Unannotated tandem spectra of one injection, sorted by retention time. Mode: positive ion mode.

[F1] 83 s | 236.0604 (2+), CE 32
59.0120;1, 126.0550;2, 159.0472;1
174.9727;1, 194.9791;1, 218.0526;3
219.0527;1, 233.0156;2, 236.0626;100
251.0269;1

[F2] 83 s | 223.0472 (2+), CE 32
110.0713;1, 159.0466;3, 205.0368;4
207.0326;27, 209.0114;7, 214.0425;3
225.0429;100, 227.0217;7, 233.0150;1
251.0277;2

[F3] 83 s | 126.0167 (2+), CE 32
80.0494;10, 81.0339;6, 84.0444;100
96.0444;6, 98.0600;12, 104.9933;16
108.0441;19, 109.0272;10, 113.9985;20
134.9427;4

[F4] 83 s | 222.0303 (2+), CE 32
84.0446;16, 117.0112;7, 126.0174;28
126.0551;64, 135.0224;22, 138.0551;100
144.0656;34, 168.0655;29, 186.0759;25
204.0863;27

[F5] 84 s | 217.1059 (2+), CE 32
56.0497;2, 70.0653;6, 74.0601;23
84.0444;8, 114.0556;2, 116.0707;100
155.0821;1, 175.1199;2, 199.1078;10
286.1505;3

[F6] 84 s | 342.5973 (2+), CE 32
126.0550;58, 138.0538;41, 186.0077;34
204.0871;58, 223.0478;36, 227.5566;42
233.0142;42, 236.5612;100, 251.0265;83
409.0681;44

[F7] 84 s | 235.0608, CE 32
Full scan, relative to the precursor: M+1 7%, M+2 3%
217.0488;4, 235.0610;100

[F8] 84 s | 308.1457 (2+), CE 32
70.0653;100, 87.0554;27, 88.0394;25
116.0707;55, 352.1209;8, 386.2000;9
442.1725;10, 467.1552;9, 501.2201;20
511.2248;13

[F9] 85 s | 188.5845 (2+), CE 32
110.0718;37, 116.0707;71, 117.0742;100
119.0490;9, 122.0722;14, 136.0758;66
167.0928;22, 174.9688;12, 178.0615;17
195.0877;23

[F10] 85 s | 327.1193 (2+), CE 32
70.0654;45, 212.0732;25, 251.0335;27
254.1245;51, 260.5821;21, 269.0443;42
269.5879;23, 318.1139;100, 318.6124;31
385.1935;18

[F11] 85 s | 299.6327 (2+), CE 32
70.0652;100, 88.0394;20, 116.0706;31
265.0204;15, 267.0027;12, 281.0510;98
282.0511;26, 283.0342;45, 285.0260;15
302.0601;19

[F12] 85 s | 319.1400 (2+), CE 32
84.0807;5, 110.0714;100, 136.0753;9
138.0666;6, 156.0769;23, 273.1350;8
297.6757;4, 301.1290;19, 319.1398;60
615.2835;7

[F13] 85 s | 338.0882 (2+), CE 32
70.0655;48, 84.0446;41, 84.0809;47
110.0715;84, 205.0356;32, 214.0425;100
223.0481;91, 232.0537;51, 264.0622;34
320.1631;41

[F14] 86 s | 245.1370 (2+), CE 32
72.0808;100, 84.0444;23, 84.0807;25
116.0707;16, 129.1023;76, 213.6212;51
222.1242;19, 227.1031;17, 240.1340;29
355.1610;42

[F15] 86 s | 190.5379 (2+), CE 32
84.0445;19, 98.0966;20, 126.0170;7
130.0501;39, 144.1021;100, 144.9582;8
145.1053;7, 159.0473;14, 233.0154;10
251.0264;20

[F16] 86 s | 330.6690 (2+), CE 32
72.0809;79, 84.0811;42, 87.0554;54
88.0395;65, 118.0867;40, 129.1025;100
172.0717;27, 209.0919;45, 240.1342;40
373.1712;54

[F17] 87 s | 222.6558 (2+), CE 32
126.0551;7, 138.0552;12, 144.0659;4
166.1137;5, 168.0658;4, 186.0763;3
207.0325;30, 209.0117;7, 225.0430;100
227.0221;7

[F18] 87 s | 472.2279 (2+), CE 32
72.0810;16, 84.0445;19, 110.0715;62
129.1024;43, 130.0502;33, 147.0766;46
343.1855;32, 463.2230;65, 463.7236;30
472.2305;100

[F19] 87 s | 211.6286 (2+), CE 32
84.0809;100, 86.0966;55, 130.0864;77
132.1026;16, 147.1134;44, 156.0775;19
173.5847;17, 194.0444;16, 195.0769;71
230.1398;23

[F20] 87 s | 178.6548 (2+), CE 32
96.9952;29, 98.0964;31, 105.9349;28
112.1122;53, 118.9431;25, 136.0119;36
144.1021;67, 159.9464;25, 160.0492;100
161.0462;42

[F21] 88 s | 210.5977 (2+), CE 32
56.0497;29, 74.0601;53, 84.0445;28
110.0715;51, 144.9976;32, 156.0770;100
164.0708;25, 229.0018;19, 301.1294;18
319.1398;21

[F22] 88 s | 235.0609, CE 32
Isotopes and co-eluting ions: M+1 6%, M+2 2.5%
217.0502;4, 235.0610;100

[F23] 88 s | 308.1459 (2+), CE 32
70.0294;11, 70.0653;100, 87.0553;27
88.0398;25, 116.0705;65, 352.1299;10
386.2044;16, 500.2281;13, 501.2214;23
511.2258;14

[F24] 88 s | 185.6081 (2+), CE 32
56.0498;23, 58.0655;10, 74.0601;36
84.0445;17, 110.0715;36, 126.0550;9
156.0770;100, 249.1339;9, 251.1508;9
269.1609;16

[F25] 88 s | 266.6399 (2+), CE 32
55.0546;11, 70.0653;13, 72.0809;100
84.0447;22, 102.0550;18, 148.0606;11
239.1509;31, 256.1761;12, 415.1937;13
433.2049;49

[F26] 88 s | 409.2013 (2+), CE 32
75.0554;42, 84.0808;32, 110.0716;80
129.1024;68, 136.0758;37, 169.0613;29
186.0873;29, 319.0609;46, 319.1426;30
409.2015;100

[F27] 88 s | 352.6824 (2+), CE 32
72.0809;29, 84.0445;73, 84.0807;27
101.0711;32, 129.1021;38, 130.0502;100
147.0767;100, 234.1082;28, 343.6774;63
454.2303;27

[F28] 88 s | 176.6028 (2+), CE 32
56.0498;42, 58.0654;18, 78.9847;12
84.0446;21, 96.9951;11, 110.0715;60
135.0110;23, 156.0770;100, 159.0477;49
249.1343;17

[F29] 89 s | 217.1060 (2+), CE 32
56.0499;2, 70.0653;6, 74.0602;25
84.0447;4, 114.0552;2, 116.0708;100
199.1075;9, 286.1526;1

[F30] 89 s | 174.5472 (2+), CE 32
60.0559;62, 70.0653;83, 111.0077;14
116.0708;100, 130.0979;38, 136.0759;22
139.0028;55, 157.0111;14, 158.0928;45
160.0130;17

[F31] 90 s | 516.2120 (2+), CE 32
112.0872;7, 129.0644;8, 175.1193;19
380.1937;13, 452.2206;15, 458.2185;42
458.7191;15, 467.2235;100, 467.7241;37
516.2127;60

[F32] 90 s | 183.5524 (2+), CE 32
107.0488;15, 119.0498;12, 136.0759;100
142.0181;19, 152.0364;17, 153.0452;11
161.0421;17, 175.0399;12, 183.5528;17
203.0339;42

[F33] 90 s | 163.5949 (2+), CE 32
55.9347;18, 71.9294;16, 72.9372;18
84.9598;15, 89.9398;10, 90.9478;11
105.9349;100, 123.9455;24, 136.0757;10
149.9613;20

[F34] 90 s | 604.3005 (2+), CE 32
84.0446;4, 101.0714;3, 110.0717;9
129.1018;3, 158.0931;5, 431.2677;4
568.3351;4, 595.7891;9, 596.2886;4
604.3012;100

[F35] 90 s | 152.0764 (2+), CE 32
99.5551;6, 103.0545;12, 110.0353;40
110.0714;79, 120.0809;100, 121.0844;6
122.5577;23, 136.0143;29, 154.0248;27
156.0769;44

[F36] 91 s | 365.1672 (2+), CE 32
70.0653;100, 87.0554;44, 88.0394;23
98.0236;13, 116.0707;67, 184.0719;12
339.6277;11, 348.1412;17, 386.2144;12
501.2387;18

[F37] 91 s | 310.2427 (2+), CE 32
84.0447;7, 107.0492;4, 119.0494;4
130.0501;41, 136.0759;100, 147.0457;8
147.0766;92, 181.0972;6, 276.0872;11
293.1133;11

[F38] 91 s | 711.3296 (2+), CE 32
110.0715;45, 164.1184;10, 209.1397;24
237.1348;13, 647.2831;6, 702.3308;6
702.8193;5, 711.3325;100, 770.3920;7
1185.5271;7

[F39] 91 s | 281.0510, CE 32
73.0469;11, 149.0436;100, 174.9696;9
187.1174;6, 215.1120;8, 217.1260;12
245.1219;11, 263.1317;33, 265.0193;18
266.9987;28

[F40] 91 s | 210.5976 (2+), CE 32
74.0602;42, 85.0756;30, 110.0717;47
112.1123;99, 129.1394;35, 156.0771;80
162.0911;47, 165.0522;26, 208.0970;100
229.0009;33

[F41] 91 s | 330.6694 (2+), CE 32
72.0811;48, 84.0807;47, 87.0553;45
88.0394;71, 110.0721;31, 129.1025;100
209.0934;39, 240.1343;35, 373.1745;40
390.1991;29

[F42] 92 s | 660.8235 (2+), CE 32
105.0660;20, 129.1023;28, 130.0500;7
147.0766;8, 181.0609;7, 186.1234;7
199.0712;6, 216.0978;20, 234.1084;11
660.8234;100

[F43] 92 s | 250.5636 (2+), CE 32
60.0811;16, 84.0443;10, 85.0285;100
86.0319;42, 87.0330;49, 103.0391;13
105.0433;12, 172.0606;18, 186.0226;11
191.0803;41

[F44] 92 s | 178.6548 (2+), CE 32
72.9372;23, 88.0214;23, 98.0961;50
105.9354;38, 112.1120;76, 118.9435;30
119.0492;100, 129.1393;28, 144.1019;92
147.0443;94

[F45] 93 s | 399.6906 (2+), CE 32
84.0443;12, 102.0552;10, 110.0714;80
112.0874;10, 156.0769;53, 183.1125;15
335.1709;14, 390.6844;36, 391.1892;13
399.6909;100

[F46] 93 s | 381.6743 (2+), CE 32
84.0445;26, 102.0552;20, 110.0717;36
136.0762;55, 167.0929;19, 195.0877;24
247.1072;30, 276.1544;14, 372.6702;100
373.1705;32

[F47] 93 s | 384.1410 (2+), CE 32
70.0653;22, 254.1246;47, 267.0394;21
269.0964;19, 284.0664;36, 326.6094;12
366.6227;12, 375.1358;70, 375.6334;30
384.1405;100

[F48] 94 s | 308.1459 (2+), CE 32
70.0654;74, 87.0550;50, 107.0490;56
116.0709;42, 123.0438;54, 136.0758;89
144.0663;51, 165.0547;81, 208.0968;100
262.1072;72

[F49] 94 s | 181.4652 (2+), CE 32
91.0543;5, 95.0495;2, 119.0492;18
121.0645;1, 123.0442;31, 136.0759;100
147.0443;18, 165.0548;50

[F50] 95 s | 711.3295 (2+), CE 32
110.0712;42, 138.0550;14, 164.1186;8
168.0659;9, 204.0867;20, 209.1405;20
222.0989;14, 237.1359;9, 384.1492;7
711.3325;100

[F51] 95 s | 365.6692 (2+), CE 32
70.0288;11, 70.0653;100, 87.0554;43
88.0395;17, 98.0241;12, 116.0708;67
184.0719;11, 348.1425;14, 386.2064;10
501.2404;18

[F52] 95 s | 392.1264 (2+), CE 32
70.0653;59, 87.0554;44, 116.0710;30
196.0609;34, 254.1237;35, 277.5736;35
286.0875;28, 334.5955;39, 383.6152;32
392.1257;100

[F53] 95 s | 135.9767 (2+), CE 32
91.0544;100, 107.0488;2, 108.0803;1
109.0647;3, 118.0652;5, 119.0492;74

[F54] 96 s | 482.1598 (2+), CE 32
110.0718;22, 116.0714;21, 152.0720;40
285.5845;49, 320.6005;26, 321.1012;43
383.1136;20, 391.6225;100, 392.1251;54
419.8581;26

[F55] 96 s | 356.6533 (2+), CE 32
70.0653;100, 87.0555;18, 88.0396;18
110.0713;9, 112.0870;9, 116.0707;51
136.0760;8, 165.0545;10, 182.0811;13
228.1712;8

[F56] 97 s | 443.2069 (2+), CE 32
102.0551;10, 110.0714;98, 183.1132;14
367.6824;16, 376.6886;19, 390.6862;19
434.2013;35, 434.7013;13, 443.2067;100
643.3032;11

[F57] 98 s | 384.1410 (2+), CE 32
70.0654;20, 254.1246;46, 267.0396;19
269.0966;18, 269.5930;13, 284.0667;37
326.6089;13, 375.1354;68, 375.6333;31
384.1413;100

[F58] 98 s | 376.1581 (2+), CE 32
70.0652;5, 110.0715;17, 116.0706;3
195.0856;7, 327.6316;13, 366.1048;3
367.6460;4, 376.1582;100, 386.2161;5
729.3294;4

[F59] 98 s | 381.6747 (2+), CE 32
84.0444;26, 84.0811;17, 102.0550;24
110.0714;36, 136.0758;62, 195.0877;22
247.1078;33, 276.1550;16, 372.6689;100
373.1704;29

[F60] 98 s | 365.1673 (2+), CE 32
70.0653;100, 87.0555;50, 88.0394;21
98.0235;16, 116.0708;72, 184.0712;12
348.1394;21, 386.2081;12, 501.2435;21
615.2599;12

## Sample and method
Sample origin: Homo sapiens
Acquired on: Thermo Q Exactive HF-X Orbitrap
Study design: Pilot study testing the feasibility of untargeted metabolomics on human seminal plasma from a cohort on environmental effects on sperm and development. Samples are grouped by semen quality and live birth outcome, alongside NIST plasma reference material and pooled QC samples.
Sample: material: seminal plasma; clinical group: low semen quality; birth outcome: Not-live birth; seminal quality: LSQ
Project: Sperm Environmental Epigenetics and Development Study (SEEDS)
